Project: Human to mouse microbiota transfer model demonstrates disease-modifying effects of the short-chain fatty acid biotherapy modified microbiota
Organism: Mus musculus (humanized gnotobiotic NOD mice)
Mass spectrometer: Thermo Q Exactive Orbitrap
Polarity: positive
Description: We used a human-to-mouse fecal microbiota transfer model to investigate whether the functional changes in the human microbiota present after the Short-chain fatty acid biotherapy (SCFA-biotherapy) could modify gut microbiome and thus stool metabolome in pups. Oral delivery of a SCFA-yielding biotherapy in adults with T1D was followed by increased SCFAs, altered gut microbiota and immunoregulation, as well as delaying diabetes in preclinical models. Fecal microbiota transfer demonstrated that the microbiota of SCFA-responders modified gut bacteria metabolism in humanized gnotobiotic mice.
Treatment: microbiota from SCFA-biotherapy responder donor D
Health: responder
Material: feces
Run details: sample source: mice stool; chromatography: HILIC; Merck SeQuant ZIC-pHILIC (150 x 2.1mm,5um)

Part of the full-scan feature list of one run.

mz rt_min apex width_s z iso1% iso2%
233.1004 10.71 2.4e6 13 - - -
175.1084 10.71 1.9e6 20 - - -
197.0926 10.71 1.7e6 26 - - -
556.1662 10.71 1.2e6 29 - - -
263.1324 10.71 1.2e6 24 - - -
494.1503 10.71 1.2e6 9 - - -
332.1828 10.71 1.1e6 10 - - -
217.1081 10.71 9.9e5 48 - - -
186.1131 10.73 2.8e6 19 - - -
329.1344 10.73 2.2e6 14 - - -
246.1451 10.73 2.1e6 16 - - -
438.1975 10.73 1.2e6 9 - - -
227.1395 10.74 4.8e6 34 - - -
208.0941 10.74 4.0e6 15 - - -
300.1441 10.74 2.3e6 39 - - -
208.1180 10.76 2.5e6 15 - - -
188.1287 10.76 1.9e6 26 - - -
211.0696 10.76 1.6e6 16 - - -
219.1063 10.76 1.6e6 43 - - -
350.1607 10.76 1.6e6 16 - - -
337.1404 10.76 1.3e6 14 - - -
310.1504 10.76 1.3e6 17 - - -
233.1129 10.76 1.3e6 15 - - -
355.1494 10.76 1.3e6 40 - - -
192.0662 10.76 1.2e6 18 - - -
390.2033 10.76 1.1e6 15 - - -
208.0992 10.77 5.0e6 9 - - -
208.0446 10.77 4.3e6 13 - - -
333.1335 10.77 2.8e6 14 - - -
134.0603 10.77 2.5e6 15 - - -
300.1199 10.77 2.5e6 15 - - -
194.1033 10.77 2.5e6 17 - - -
298.1488 10.77 2.4e6 13 - - -
146.0717 10.77 2.2e6 26 - - -
222.1341 10.77 1.9e6 15 - - -
341.1844 10.77 1.2e6 8 - - -
190.0983 10.77 1.1e6 10 - - -
352.1862 10.77 1.0e6 10 - - -
162.0317 10.77 1.0e6 8 - - -
167.0820 10.79 3.9e6 13 - - -
222.0770 10.79 2.4e6 21 - - -
415.1141 10.79 2.3e6 11 - - -
144.0447 10.79 1.8e6 15 - - -
116.0496 10.79 1.7e6 15 - - -
148.0394 10.79 1.4e6 15 - - -
459.0784 10.79 1.3e6 10 - - -
165.0762 10.79 1.2e6 19 - - -
199.1082 10.79 9.7e5 8 - - -
368.1470 10.80 2.0e6 16 - - -
266.0889 10.80 2.0e6 25 - - -
298.0904 10.80 1.9e6 20 - - -
291.1556 10.80 1.8e6 25 - - -
234.0879 10.80 1.4e6 15 - - -
332.1335 10.80 1.3e6 24 - - -
147.0655 10.80 1.3e6 34 - - -
271.0696 10.80 9.8e5 11 - - -
454.2386 10.82 3.4e6 15 - - -
214.1192 10.82 2.6e6 19 - - -
398.1448 10.82 1.3e6 23 - - -
392.1558 10.82 1.2e6 10 - - -
306.1557 10.82 9.6e5 12 - - -
208.0404 10.83 5.2e6 15 - - -
208.0881 10.83 3.3e6 6 - - -
254.1385 10.83 3.1e6 15 - - -
208.0229 10.83 2.8e6 12 - - -
220.1084 10.83 2.2e6 15 - - -
196.0722 10.83 1.9e6 18 - - -
246.0167 10.83 1.9e6 15 - - -
205.0823 10.83 1.8e6 17 - - -
249.1092 10.83 1.1e6 13 - - -
498.1239 10.85 4.4e6 12 1 26 -
360.1652 10.85 4.0e6 23 - - -
187.0583 10.85 3.1e6 18 - - -
138.0433 10.85 1.8e6 14 - - -
537.1703 10.85 1.4e6 12 - - -
312.1564 10.85 1.3e6 23 - - -
328.1587 10.85 1.2e6 10 - - -
348.1558 10.85 1.1e6 18 - - -
208.1351 10.85 1.0e6 6 - - -
202.0718 10.85 1.0e6 14 - - -
244.1295 10.86 3.8e6 25 - - -
227.1283 10.86 3.3e6 16 - - -
175.0795 10.86 3.3e6 15 - - -
324.1114 10.86 2.2e6 13 - - -
349.1523 10.86 1.7e6 13 - - -
271.0813 10.86 1.6e6 19 - - -
147.0767 10.86 1.2e6 21 - - -
274.0068 10.86 1.1e6 15 - - -
400.1812 10.88 1.9e6 25 - - -
559.1518 10.88 1.8e6 13 - - -
373.1607 10.88 1.5e6 31 - - -
413.2404 10.88 1.4e6 24 - - -
252.1598 10.88 1.4e6 17 - - -
225.1230 10.88 1.2e6 43 - - -
225.0987 10.89 4.2e6 16 - - -
288.1433 10.89 2.8e6 19 - - -
202.1192 10.89 2.5e6 26 - - -
265.1186 10.89 1.7e6 31 - - -
244.1547 10.89 1.5e6 18 - - -
341.1478 10.89 1.3e6 44 - - -
313.0525 10.89 1.3e6 15 - - -
382.1620 10.89 1.2e6 20 - - -
199.0804 10.89 1.2e6 63 - - -
239.1135 10.89 1.0e6 16 - - -
196.1086 10.91 4.5e6 16 - - -
243.0868 10.91 2.4e6 70 - - -
278.1128 10.91 1.7e6 10 - - -
260.1024 10.91 1.5e6 11 - - -
310.0911 10.91 1.2e6 82 - - -
262.0925 10.91 1.1e6 8 - - -
290.0866 10.92 4.7e6 16 - - -
295.1423 10.92 4.5e6 16 - - -
272.1251 10.92 2.5e6 39 - - -
159.0634 10.92 1.4e6 27 - - -
342.1558 10.92 1.4e6 32 - - -
328.1384 10.92 1.3e6 15 - - -
299.1600 10.95 1.6e6 20 - - -
378.1769 10.97 2.9e6 71 - - -
334.1763 10.97 2.4e6 17 - - -
319.1503 10.97 1.8e6 19 - - -
275.1436 10.97 1.5e6 26 - - -
303.1051 10.97 1.1e6 30 - - -
172.0722 10.97 1.0e6 19 - - -
243.1231 10.98 4.5e6 15 - - -
324.1300 10.98 2.5e6 49 - - -
148.0609 10.98 1.7e6 23 - - -
305.1499 10.98 1.4e6 15 - - -
92.1104 10.98 1.2e6 17 - - -
304.1393 10.98 1.1e6 38 - - -
86.0966 11.00 3.8e6 15 - - -
214.1081 11.00 3.0e6 25 1 18 -
421.1587 11.00 2.2e6 19 - - -
179.1071 11.00 1.9e6 10 - - -
344.1327 11.00 1.5e6 17 - - -
265.1053 11.01 4.2e6 16 - - -
225.1123 11.01 2.8e6 15 - - -
384.1875 11.01 1.4e6 22 - - -
406.1716 11.01 1.2e6 21 - - -
385.1600 11.01 1.1e6 25 - - -
375.1924 11.03 5.0e6 17 1 21 -
178.0717 11.03 1.7e6 26 - - -
127.0393 11.03 1.4e6 67 - - -
223.0952 11.03 1.2e6 37 - - -
176.1287 11.04 3.4e6 24 - - -
283.0911 11.04 2.1e6 22 - - -
565.1561 11.04 1.7e6 28 - - -
304.1583 11.04 1.6e6 16 - - -
304.1762 11.06 1.5e6 26 - - -
311.1602 11.06 1.3e6 31 - - -
278.0892 11.07 3.9e6 16 - - -
100.0759 11.07 1.7e6 16 - - -
236.0924 11.09 4.6e6 19 - - -
174.1242 11.09 3.8e6 15 - - -
252.0870 11.09 3.2e6 24 1 24 -
239.1030 11.09 2.4e6 25 - - -
243.0980 11.09 2.2e6 32 - - -
150.0777 11.09 2.1e6 19 - - -
227.1142 11.09 1.8e6 12 - - -
297.1812 11.09 1.6e6 16 - - -
299.1728 11.09 1.3e6 16 - - -
396.1775 11.09 1.0e6 6 - - -
118.0998 11.11 1.1e6 16 - - -
289.0919 11.12 2.8e6 35 - - -
187.0718 11.12 2.2e6 20 - - -
334.0926 11.12 1.8e6 17 - - -
236.0670 11.12 1.3e6 17 - - -
211.1061 11.14 4.9e6 17 - - -
210.0767 11.14 3.0e6 41 - - -
225.0874 11.14 1.9e6 42 - - -
323.1607 11.14 1.4e6 29 - - -
359.1446 11.14 1.4e6 21 - - -
387.1878 11.14 1.4e6 29 - - -
231.0861 11.14 1.2e6 33 - - -
118.0775 11.14 1.2e6 11 - - -
278.1499 11.14 1.2e6 27 - - -
292.1659 11.14 1.1e6 15 - - -
255.1459 11.14 1.0e6 23 - - -
322.1758 11.15 1.3e6 16 - - -
275.1606 11.15 1.1e6 39 - - -
372.1811 11.15 1.0e6 14 - - -
150.0899 11.15 1.0e6 11 - - -
281.1487 11.15 9.7e5 16 - - -
271.1291 11.17 2.6e6 55 - - -
315.1565 11.17 2.0e6 14 - - -
282.1087 11.17 1.9e6 28 - - -
284.1349 11.17 1.6e6 16 - - -
350.1414 11.17 1.0e6 43 - - -
178.1080 11.18 3.3e6 42 - - -
180.1162 11.18 1.5e6 13 - - -
246.0603 11.18 1.4e6 14 - - -
374.1570 11.20 5.1e6 50 1 23 -
344.1496 11.20 2.5e6 13 - - -
266.1602 11.21 1.4e6 16 - - -
447.2172 11.21 1.1e6 30 - - -
288.0886 11.21 1.0e6 13 - - -
202.1082 11.23 4.4e6 50 - - -
494.1791 11.23 3.8e6 11 - - -
265.1552 11.23 2.1e6 12 - - -
195.1135 11.23 1.9e6 18 - - -
144.6181 11.23 1.5e6 16 - - -
